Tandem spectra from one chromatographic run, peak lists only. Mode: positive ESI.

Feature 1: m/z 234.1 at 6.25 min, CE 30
59.1   49%,
61.3   43%,
65.9   65%,
68.7   47%,
75.9   49%,
78.0   43%,
82.1   47%,
89.3   44%,
93.1   45%,
93.9   44%,
101.8   46%,
111.6   43%,
115.5   43%,
116.5   42%,
138.9   43%,
212.6   47%,
217.5   45%,
224.7   100%

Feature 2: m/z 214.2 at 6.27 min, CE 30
52.6   91%,
53.8   75%,
56.1   100%,
57.6   71%,
59.5   69%,
62.8   93%,
76.6   84%,
89.1   77%,
102.6   87%,
106.6   89%,
124.0   91%,
208.2   90%

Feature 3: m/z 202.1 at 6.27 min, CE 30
50.7   65%,
51.2   73%,
56.7   65%,
58.3   69%,
64.4   67%,
66.6   64%,
68.0   100%,
68.1   72%,
69.5   78%,
78.4   94%,
159.9   68%,
187.4   82%

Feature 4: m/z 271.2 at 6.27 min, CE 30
64.9   15%,
65.5   15%,
68.2   17%,
69.7   16%,
71.0   17%,
71.1   15%,
74.1   16%,
102.1   19%,
110.9   16%,
115.3   18%,
145.3   14%,
162.6   15%,
219.5   17%,
219.9   16%,
220.8   100%,
224.7   17%,
251.2   18%

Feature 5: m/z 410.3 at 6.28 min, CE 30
63.5   58%,
65.2   64%,
65.3   46%,
65.3   47%,
68.0   59%,
71.2   49%,
84.3   60%,
89.4   47%,
96.6   56%,
107.8   56%,
110.7   53%,
120.0   46%,
145.8   56%,
177.1   56%,
202.2   61%,
295.1   58%,
301.5   98%,
301.5   100%

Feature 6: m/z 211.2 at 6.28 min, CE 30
65.3   83%,
65.3   86%,
80.7   86%,
84.1   93%,
84.2   99%,
113.8   100%,
187.6   82%

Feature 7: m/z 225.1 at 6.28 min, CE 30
50.4   25%,
51.2   27%,
61.5   28%,
65.2   28%,
65.3   22%,
68.1   27%,
70.9   24%,
71.0   33%,
77.0   25%,
80.5   28%,
84.2   27%,
92.4   25%,
138.0   27%,
170.6   23%,
171.7   27%,
175.4   24%,
221.6   100%,
221.6   54%

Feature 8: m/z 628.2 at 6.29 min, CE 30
59.8   42%,
62.4   38%,
65.4   38%,
65.4   66%,
65.5   42%,
66.5   39%,
68.1   51%,
71.0   45%,
71.0   44%,
77.3   53%,
77.3   39%,
80.7   37%,
82.7   40%,
94.1   37%,
198.9   41%,
212.9   46%,
222.6   86%,
222.6   100%

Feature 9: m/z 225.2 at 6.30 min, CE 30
57.7   89%,
60.1   73%,
64.4   79%,
65.3   80%,
65.4   96%,
68.7   79%,
70.9   100%,
94.7   78%,
97.2   74%,
106.4   79%,
186.2   78%,
204.5   82%

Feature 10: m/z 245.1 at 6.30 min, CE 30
57.8   16%,
58.3   14%,
62.9   16%,
63.0   14%,
63.0   15%,
63.9   15%,
65.3   14%,
67.4   13%,
68.1   19%,
73.8   15%,
75.9   15%,
83.4   16%,
84.5   18%,
148.5   16%,
151.8   14%,
195.9   15%,
204.1   15%,
221.5   100%

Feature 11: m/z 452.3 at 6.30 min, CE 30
56.0   50%,
61.7   58%,
62.7   56%,
62.8   53%,
67.9   56%,
68.0   53%,
70.8   75%,
80.5   52%,
84.2   50%,
84.4   50%,
93.3   51%,
102.0   74%,
110.4   61%,
123.9   65%,
208.0   56%,
224.9   100%,
327.6   56%,
338.8   58%

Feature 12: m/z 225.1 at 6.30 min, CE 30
51.7   68%,
54.2   59%,
59.4   64%,
60.2   63%,
63.0   64%,
75.3   64%,
77.9   63%,
81.4   68%,
89.8   59%,
91.7   65%,
95.7   66%,
113.1   65%,
196.4   75%,
203.8   61%,
215.6   67%,
224.9   100%,
224.9   66%,
225.1   71%

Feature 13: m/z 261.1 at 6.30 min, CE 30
56.9   13%,
65.4   15%,
65.5   13%,
68.1   17%,
70.4   18%,
71.1   19%,
97.3   15%,
97.8   15%,
105.0   16%,
123.1   17%,
188.8   16%,
221.3   100%,
241.7   13%,
245.7   16%,
250.8   14%,
252.4   14%

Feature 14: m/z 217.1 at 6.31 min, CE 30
50.9   64%,
59.4   69%,
60.7   66%,
60.9   85%,
65.4   62%,
66.7   62%,
71.0   83%,
85.5   71%,
115.3   74%,
167.4   69%,
169.6   79%,
171.6   76%,
201.9   80%,
217.2   100%

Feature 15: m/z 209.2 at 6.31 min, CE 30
57.1   75%,
58.0   69%,
60.9   81%,
62.7   100%,
67.7   81%,
67.9   85%,
70.9   75%,
75.7   84%,
76.9   83%,
82.8   72%,
87.6   71%,
102.3   80%,
107.2   94%,
182.5   77%

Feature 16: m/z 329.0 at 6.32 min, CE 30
60.9   35%,
73.1   36%,
85.1   37%,
85.1   37%,
100.4   38%,
102.1   44%,
153.5   43%,
158.1   38%,
169.8   35%,
190.4   38%,
222.9   37%,
222.9   100%,
249.7   38%,
271.6   41%,
299.1   41%,
301.5   44%,
302.9   42%,
316.5   45%

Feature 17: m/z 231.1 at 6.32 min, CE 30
52.3   50%,
55.1   54%,
55.1   61%,
57.0   67%,
57.4   53%,
62.7   57%,
65.2   61%,
65.3   48%,
68.1   67%,
78.7   60%,
92.7   60%,
107.9   55%,
197.4   62%,
204.8   56%,
220.7   58%,
225.6   68%,
225.6   100%

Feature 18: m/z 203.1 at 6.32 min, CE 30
51.3   81%,
57.0   78%,
62.3   85%,
62.7   74%,
62.8   87%,
63.0   76%,
67.8   82%,
81.9   90%,
87.9   83%,
91.3   75%,
112.9   84%,
123.5   85%,
131.3   80%,
139.4   83%,
139.4   90%,
153.5   100%,
173.3   80%,
180.4   73%

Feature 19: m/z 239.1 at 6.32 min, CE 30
60.4   43%,
62.7   39%,
62.8   45%,
62.8   50%,
65.3   51%,
65.3   48%,
65.3   47%,
67.9   46%,
70.9   42%,
73.2   43%,
80.5   43%,
81.5   52%,
114.7   44%,
132.6   43%,
172.6   43%,
225.6   100%

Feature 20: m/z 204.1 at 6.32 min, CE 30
52.4   67%,
54.0   74%,
55.8   70%,
62.7   73%,
62.8   79%,
68.1   100%,
112.2   98%,
123.1   81%,
165.0   81%,
166.4   78%

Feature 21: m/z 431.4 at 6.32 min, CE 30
58.0   18%,
59.5   20%,
63.3   22%,
65.9   24%,
68.7   20%,
72.3   18%,
105.7   24%,
189.1   20%,
221.7   100%,
221.8   25%,
225.9   21%,
226.3   21%,
301.5   28%,
305.0   21%,
381.8   22%

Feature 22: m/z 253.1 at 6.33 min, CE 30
60.7   19%,
62.8   26%,
68.0   24%,
80.5   19%,
80.7   21%,
120.3   23%,
135.8   19%,
139.9   22%,
222.4   100%

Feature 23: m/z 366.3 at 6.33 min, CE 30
53.7   23%,
54.2   23%,
55.1   25%,
55.3   23%,
59.6   24%,
60.4   23%,
63.7   24%,
73.9   25%,
77.4   22%,
80.7   24%,
83.5   23%,
109.8   27%,
203.5   29%,
210.0   25%,
223.3   100%,
311.9   26%,
312.0   27%,
339.8   24%

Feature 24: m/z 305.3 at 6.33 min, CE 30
53.1   60%,
57.6   62%,
60.3   81%,
60.5   61%,
62.6   61%,
68.1   73%,
72.4   61%,
73.9   70%,
85.7   59%,
87.0   60%,
102.1   88%,
132.3   69%,
133.2   72%,
144.8   61%,
160.2   62%,
185.7   62%,
225.3   91%,
225.3   100%

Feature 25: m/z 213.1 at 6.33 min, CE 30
51.4   81%,
58.1   80%,
58.9   75%,
60.3   81%,
62.7   89%,
65.2   77%,
68.0   92%,
73.9   100%,
84.4   81%,
91.5   85%

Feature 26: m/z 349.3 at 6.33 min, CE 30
51.4   35%,
60.9   33%,
63.1   35%,
65.9   43%,
66.7   35%,
71.7   32%,
111.0   37%,
140.6   33%,
192.9   37%,
221.3   33%,
222.6   59%,
222.6   100%,
225.2   35%,
241.0   36%,
301.5   56%,
320.6   33%,
342.5   38%,
344.7   34%

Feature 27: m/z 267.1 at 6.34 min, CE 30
52.8   57%,
54.0   50%,
62.2   55%,
64.7   64%,
65.3   59%,
73.3   58%,
75.6   54%,
77.9   56%,
80.0   48%,
80.1   46%,
96.1   54%,
99.9   55%,
114.2   51%,
115.7   54%,
123.7   54%,
225.7   100%,
240.1   50%,
254.9   55%

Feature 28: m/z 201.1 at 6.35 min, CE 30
50.2   80%,
53.4   86%,
53.8   89%,
57.0   79%,
64.1   89%,
64.4   85%,
103.2   86%,
105.1   87%,
107.4   100%,
129.9   92%,
152.7   81%,
177.0   82%,
199.2   89%

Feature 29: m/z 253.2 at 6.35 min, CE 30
55.4   55%,
59.4   45%,
68.3   50%,
68.3   44%,
68.3   42%,
68.4   44%,
71.1   43%,
71.8   42%,
75.2   47%,
97.5   44%,
98.8   51%,
126.0   42%,
150.8   49%,
224.2   100%,
224.2   67%,
236.0   45%,
241.9   51%,
242.8   46%

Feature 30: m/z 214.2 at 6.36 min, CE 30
58.4   75%,
62.7   100%,
62.7   80%,
62.8   78%,
64.3   63%,
65.3   73%,
68.0   80%,
70.8   95%,
86.1   79%,
106.6   75%,
121.6   82%,
165.4   72%,
188.2   79%,
196.2   71%,
209.7   69%,
212.7   78%

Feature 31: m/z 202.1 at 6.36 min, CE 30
54.0   72%,
55.2   68%,
57.7   76%,
64.3   72%,
70.9   85%,
77.1   90%,
77.2   100%,
77.2   89%,
80.6   72%,
99.6   96%,
113.1   89%,
127.3   81%,
128.7   98%,
136.5   79%,
146.2   75%,
153.0   80%,
153.3   96%

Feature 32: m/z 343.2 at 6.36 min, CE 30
58.4   29%,
63.4   28%,
68.7   28%,
71.5   27%,
72.0   27%,
93.4   29%,
113.3   28%,
133.7   26%,
134.9   26%,
136.9   28%,
177.3   28%,
210.7   28%,
213.7   27%,
222.7   100%,
222.7   30%,
231.2   25%,
276.5   25%,
338.8   27%

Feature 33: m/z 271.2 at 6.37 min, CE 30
56.9   77%,
62.7   82%,
62.8   89%,
62.8   100%,
62.8   84%,
65.3   72%,
68.0   91%,
97.3   85%,
102.1   81%,
107.3   84%,
129.7   95%,
154.8   81%

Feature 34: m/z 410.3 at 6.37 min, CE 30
52.6   28%,
53.5   26%,
59.6   23%,
66.3   25%,
67.7   23%,
68.7   28%,
68.7   28%,
77.9   30%,
77.9   24%,
142.6   26%,
171.8   23%,
198.6   23%,
221.9   36%,
221.9   100%,
222.0   26%,
245.8   23%,
245.9   26%,
301.5   51%

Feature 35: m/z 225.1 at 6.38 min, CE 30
52.8   74%,
52.9   73%,
62.8   89%,
62.8   100%,
76.6   70%,
77.1   97%,
78.2   70%,
87.3   72%,
150.0   75%,
151.4   72%,
153.2   74%,
161.0   88%,
165.0   81%,
204.1   87%,
209.1   84%

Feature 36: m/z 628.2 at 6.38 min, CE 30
56.7   91%,
60.4   85%,
65.2   88%,
65.3   96%,
70.9   99%,
92.0   86%,
113.1   86%,
224.9   100%,
241.1   91%,
250.1   83%,
271.9   87%,
283.5   84%,
297.2   85%,
366.7   86%,
373.6   100%,
377.7   83%,
409.0   91%,
512.4   90%

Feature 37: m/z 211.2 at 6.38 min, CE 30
65.7   83%,
68.0   98%,
70.9   86%,
81.7   93%,
84.5   76%,
102.4   78%,
115.8   100%,
170.1   81%,
197.3   89%

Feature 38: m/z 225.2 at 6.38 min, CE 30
57.3   21%,
58.2   19%,
65.5   22%,
71.0   19%,
74.1   22%,
75.9   21%,
77.3   21%,
77.4   23%,
80.8   19%,
84.5   26%,
108.6   19%,
114.3   19%,
123.2   21%,
131.9   20%,
172.4   19%,
201.6   20%,
222.6   100%,
222.8   21%

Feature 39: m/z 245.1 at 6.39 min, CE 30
56.8   28%,
65.4   30%,
65.4   34%,
68.1   31%,
68.1   34%,
77.2   31%,
100.5   28%,
121.0   35%,
156.2   29%,
162.5   31%,
189.5   31%,
224.1   100%,
224.1   36%,
241.8   33%

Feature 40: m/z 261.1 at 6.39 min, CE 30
54.8   15%,
62.8   13%,
66.2   16%,
68.1   15%,
68.1   17%,
71.5   16%,
81.2   15%,
83.6   14%,
97.4   17%,
103.5   17%,
106.9   14%,
111.8   15%,
112.6   14%,
124.7   18%,
138.1   14%,
139.6   14%,
170.1   16%,
221.5   100%

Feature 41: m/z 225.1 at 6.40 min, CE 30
51.0   18%,
53.4   21%,
53.8   16%,
54.1   16%,
62.7   18%,
62.8   20%,
65.4   18%,
68.0   19%,
68.1   24%,
70.8   22%,
77.2   19%,
89.7   19%,
99.1   18%,
104.4   17%,
106.3   19%,
125.9   21%,
161.4   21%,
221.6   100%

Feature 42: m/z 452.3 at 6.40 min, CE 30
58.0   21%,
63.5   21%,
63.6   22%,
66.0   24%,
66.0   20%,
66.0   24%,
66.1   21%,
71.6   23%,
123.7   23%,
161.1   22%,
162.4   23%,
173.5   21%,
186.3   23%,
196.8   22%,
221.6   37%,
221.6   100%,
264.0   23%,
301.5   32%

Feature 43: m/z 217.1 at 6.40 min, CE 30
65.4   94%,
65.5   83%,
68.2   88%,
71.0   100%,
74.1   76%,
77.3   97%,
84.3   89%,
88.3   88%,
134.6   81%,
136.9   75%,
143.6   80%,
147.0   85%,
150.3   92%,
154.0   90%,
186.5   85%,
211.5   92%

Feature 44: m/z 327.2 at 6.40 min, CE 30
65.3   24%,
68.0   23%,
68.1   21%,
68.1   20%,
68.1   21%,
70.9   20%,
71.0   22%,
77.2   20%,
77.2   26%,
84.4   28%,
88.4   20%,
127.0   21%,
164.6   22%,
221.8   100%,
247.8   20%,
288.2   20%,
301.5   33%,
309.1   20%

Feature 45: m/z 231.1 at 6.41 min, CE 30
51.1   20%,
55.0   24%,
57.1   22%,
58.0   21%,
62.8   25%,
65.2   19%,
65.5   20%,
68.0   24%,
76.2   20%,
77.1   26%,
80.8   20%,
91.7   19%,
95.9   21%,
98.6   23%,
105.7   21%,
130.2   21%,
157.1   23%,
222.1   100%

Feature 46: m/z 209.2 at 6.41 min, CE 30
62.1   74%,
62.8   89%,
62.8   100%,
65.2   77%,
73.8   88%,
73.8   91%,
138.2   78%,
155.1   71%,
190.9   71%,
193.9   75%

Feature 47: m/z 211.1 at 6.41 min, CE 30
56.4   89%,
77.2   99%,
77.7   97%,
88.8   98%,
101.6   94%,
111.0   96%,
122.0   85%,
128.6   100%,
152.3   86%,
197.6   97%

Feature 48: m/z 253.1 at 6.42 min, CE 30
54.8   41%,
65.3   50%,
68.1   57%,
70.9   56%,
81.7   51%,
83.9   50%,
91.1   54%,
92.7   46%,
101.9   44%,
102.1   53%,
107.2   47%,
109.4   46%,
114.9   52%,
130.2   50%,
139.3   52%,
145.4   53%,
225.6   100%,
229.4   47%

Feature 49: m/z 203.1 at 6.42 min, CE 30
60.2   72%,
61.2   86%,
62.8   74%,
62.9   79%,
65.4   100%,
66.1   73%,
80.7   84%,
82.3   76%,
91.0   69%,
93.6   73%,
102.1   74%,
134.4   64%,
138.2   72%,
142.2   74%,
169.2   69%

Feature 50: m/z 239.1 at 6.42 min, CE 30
62.6   54%,
62.7   48%,
65.2   44%,
73.9   56%,
80.6   46%,
84.3   44%,
88.3   48%,
96.5   46%,
96.9   51%,
101.9   44%,
102.1   56%,
108.5   50%,
116.8   53%,
134.8   48%,
159.6   53%,
186.7   48%,
225.6   100%,
225.6   68%

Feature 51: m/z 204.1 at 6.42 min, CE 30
56.0   73%,
80.3   81%,
80.6   82%,
114.0   88%,
122.3   100%,
137.2   87%,
157.9   83%,
165.4   80%

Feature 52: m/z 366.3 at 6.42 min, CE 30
50.6   28%,
59.1   28%,
60.4   27%,
62.9   28%,
74.1   29%,
84.1   27%,
88.5   33%,
90.6   32%,
126.2   29%,
127.2   29%,
186.6   32%,
214.5   28%,
223.3   100%,
291.4   36%,
295.9   26%,
301.5   41%,
328.4   28%

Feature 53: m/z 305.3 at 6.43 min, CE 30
55.8   35%,
56.8   33%,
61.6   37%,
62.7   32%,
62.8   35%,
63.8   34%,
65.3   46%,
65.8   33%,
72.1   40%,
77.1   39%,
77.6   35%,
82.5   32%,
114.8   34%,
115.5   37%,
150.9   33%,
152.0   37%,
163.7   34%,
225.2   100%

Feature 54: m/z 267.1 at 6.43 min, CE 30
52.7   13%,
57.0   14%,
62.9   12%,
64.4   11%,
65.5   12%,
68.1   14%,
71.0   13%,
74.2   13%,
93.7   12%,
141.6   15%,
146.9   12%,
175.2   12%,
221.0   100%

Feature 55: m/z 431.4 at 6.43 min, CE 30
50.8   16%,
54.6   17%,
68.2   22%,
71.1   17%,
77.4   19%,
82.8   16%,
89.8   16%,
114.0   16%,
116.1   17%,
157.3   18%,
162.4   16%,
182.0   16%,
192.3   16%,
211.5   18%,
218.4   18%,
220.7   100%,
220.7   34%,
301.5   45%

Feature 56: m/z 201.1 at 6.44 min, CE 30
50.1   79%,
56.2   72%,
64.5   71%,
65.5   66%,
65.9   72%,
67.8   88%,
74.0   82%,
77.2   100%,
104.2   80%,
106.1   76%,
108.9   69%,
109.3   82%,
110.9   73%,
122.1   92%,
137.2   78%,
154.0   92%,
180.2   81%

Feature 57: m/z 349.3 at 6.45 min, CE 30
61.0   26%,
63.4   32%,
68.6   25%,
74.7   25%,
84.8   26%,
89.0   29%,
91.1   25%,
109.3   27%,
132.2   26%,
134.3   28%,
144.9   28%,
163.3   30%,
173.7   27%,
208.2   25%,
222.6   100%,
301.5   33%,
332.0   28%,
341.5   26%

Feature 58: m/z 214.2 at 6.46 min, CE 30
50.4   95%,
51.3   89%,
54.9   88%,
58.1   81%,
61.5   84%,
61.8   78%,
62.8   77%,
65.3   81%,
65.3   95%,
65.6   76%,
92.6   98%,
94.3   95%,
113.4   81%,
148.5   87%,
163.5   87%,
208.9   100%

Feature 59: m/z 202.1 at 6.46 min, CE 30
50.7   80%,
51.6   72%,
55.6   83%,
62.3   74%,
62.7   87%,
62.8   88%,
62.8   100%,
63.7   78%,
68.0   93%,
73.9   83%,
77.1   77%,
80.6   90%,
83.5   81%,
91.1   76%,
164.0   82%,
165.0   94%,
190.0   97%,
192.1   82%

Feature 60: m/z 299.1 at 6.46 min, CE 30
58.6   43%,
65.8   66%,
65.8   55%,
65.9   54%,
70.1   44%,
71.4   39%,
78.0   41%,
83.7   40%,
117.2   41%,
151.2   39%,
223.3   100%,
223.4   58%,
225.4   38%,
266.7   40%

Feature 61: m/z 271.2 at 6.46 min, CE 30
50.7   38%,
56.7   39%,
60.4   34%,
60.4   38%,
62.8   46%,
62.9   35%,
65.3   35%,
68.0   48%,
73.8   38%,
77.1   38%,
92.7   36%,
102.1   35%,
110.3   47%,
123.4   36%,
127.4   36%,
171.0   35%,
224.9   100%,
226.7   40%

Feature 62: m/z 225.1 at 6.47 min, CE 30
55.6   19%,
57.4   18%,
60.4   18%,
65.3   21%,
65.4   18%,
70.9   21%,
84.4   18%,
88.4   17%,
91.1   18%,
95.7   17%,
112.4   16%,
124.1   17%,
126.0   19%,
207.9   16%,
221.9   100%

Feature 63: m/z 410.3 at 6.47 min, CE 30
53.7   28%,
57.3   27%,
78.0   32%,
82.4   27%,
127.9   29%,
143.4   30%,
159.4   27%,
171.8   25%,
188.2   28%,
190.4   31%,
221.9   100%,
222.0   43%,
226.9   26%,
245.4   27%,
283.4   27%,
293.9   28%,
301.5   42%,
393.9   25%

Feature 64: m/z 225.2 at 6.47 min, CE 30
51.4   82%,
57.3   74%,
58.6   75%,
62.9   76%,
65.4   81%,
65.4   79%,
71.0   76%,
77.3   100%,
84.6   86%,
98.9   85%,
113.0   94%,
118.7   82%,
121.4   76%,
123.0   80%,
131.8   78%,
160.7   82%,
160.9   87%,
201.9   76%

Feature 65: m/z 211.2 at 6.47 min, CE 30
58.1   83%,
58.3   88%,
59.1   77%,
61.1   75%,
63.1   73%,
65.2   74%,
65.4   77%,
65.6   76%,
67.0   74%,
70.9   96%,
74.0   87%,
84.3   90%,
88.4   89%,
89.2   71%,
123.9   93%,
150.9   95%,
159.2   100%,
168.9   90%

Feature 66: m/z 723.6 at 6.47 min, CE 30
62.7   22%,
63.0   24%,
65.4   23%,
68.0   23%,
80.4   24%,
107.3   22%,
121.0   25%,
127.3   23%,
222.7   100%,
246.8   24%,
274.2   22%,
301.5   33%,
304.8   24%,
312.5   23%,
314.6   24%,
370.3   23%,
441.3   28%,
619.0   25%

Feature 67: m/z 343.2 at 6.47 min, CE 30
66.0   31%,
70.6   33%,
72.3   30%,
75.1   32%,
77.8   32%,
78.0   30%,
78.7   33%,
127.0   32%,
130.8   31%,
138.4   30%,
185.0   31%,
221.3   31%,
222.7   100%,
222.7   45%,
225.1   36%,
226.8   32%,
301.5   39%,
310.1   29%

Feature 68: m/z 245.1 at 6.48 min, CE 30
55.3   31%,
61.0   39%,
63.3   32%,
64.5   30%,
67.0   30%,
68.1   52%,
79.7   30%,
88.3   30%,
88.5   31%,
107.1   29%,
114.6   27%,
153.6   32%,
159.4   29%,
174.6   31%,
191.1   33%,
210.2   29%,
222.4   100%,
239.8   28%

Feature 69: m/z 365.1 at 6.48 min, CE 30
62.9   23%,
62.9   33%,
65.4   20%,
73.9   21%,
77.4   20%,
94.9   20%,
111.1   20%,
116.0   20%,
119.0   21%,
152.1   21%,
222.6   100%,
357.4   20%

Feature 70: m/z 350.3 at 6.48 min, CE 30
55.8   55%,
62.8   45%,
65.3   41%,
65.3   43%,
70.8   51%,
119.4   44%,
121.5   39%,
135.0   41%,
142.3   52%,
142.6   56%,
143.7   51%,
163.3   43%,
165.2   45%,
172.3   47%,
176.9   39%,
248.8   52%,
301.5   90%,
301.5   100%

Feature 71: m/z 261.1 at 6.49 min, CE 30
58.1   48%,
65.4   51%,
65.4   53%,
77.1   57%,
84.0   61%,
88.5   52%,
97.0   50%,
107.3   54%,
112.1   48%,
122.9   54%,
163.0   45%,
175.0   48%,
212.0   49%,
225.2   100%,
225.2   53%,
234.6   60%,
247.9   51%

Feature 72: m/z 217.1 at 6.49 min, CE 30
52.7   84%,
55.4   78%,
62.9   86%,
65.5   82%,
65.5   84%,
68.2   100%,
73.7   83%,
75.5   78%,
78.2   88%,
111.3   96%,
125.0   82%,
161.2   87%,
169.4   91%,
181.6   92%,
213.8   77%

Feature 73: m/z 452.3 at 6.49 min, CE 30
56.8   46%,
60.5   50%,
62.8   70%,
62.8   49%,
65.3   49%,
70.7   54%,
80.7   48%,
95.5   48%,
101.6   48%,
139.7   50%,
149.7   50%,
156.4   44%,
180.2   47%,
193.1   48%,
224.9   100%,
224.9   69%,
246.3   46%,
263.1   47%

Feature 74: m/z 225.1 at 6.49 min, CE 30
58.6   60%,
58.6   67%,
60.6   64%,
63.3   61%,
63.3   74%,
68.7   65%,
74.6   58%,
75.9   62%,
88.0   66%,
90.8   62%,
118.2   62%,
140.9   65%,
142.2   79%,
149.0   64%,
173.5   63%,
175.7   76%,
222.9   66%,
224.9   100%

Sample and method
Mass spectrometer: Thermo Q Exactive HF-X Orbitrap
Run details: method: reversed phase C30, polarity switching; run type: pooled QC; material: Blood (plasma); chromatography: Reversed phase; Thermo Accucore C30 (150 x 2.1 mm, 2.6 µm); sample source: Plasma VLDL Fraction
Study: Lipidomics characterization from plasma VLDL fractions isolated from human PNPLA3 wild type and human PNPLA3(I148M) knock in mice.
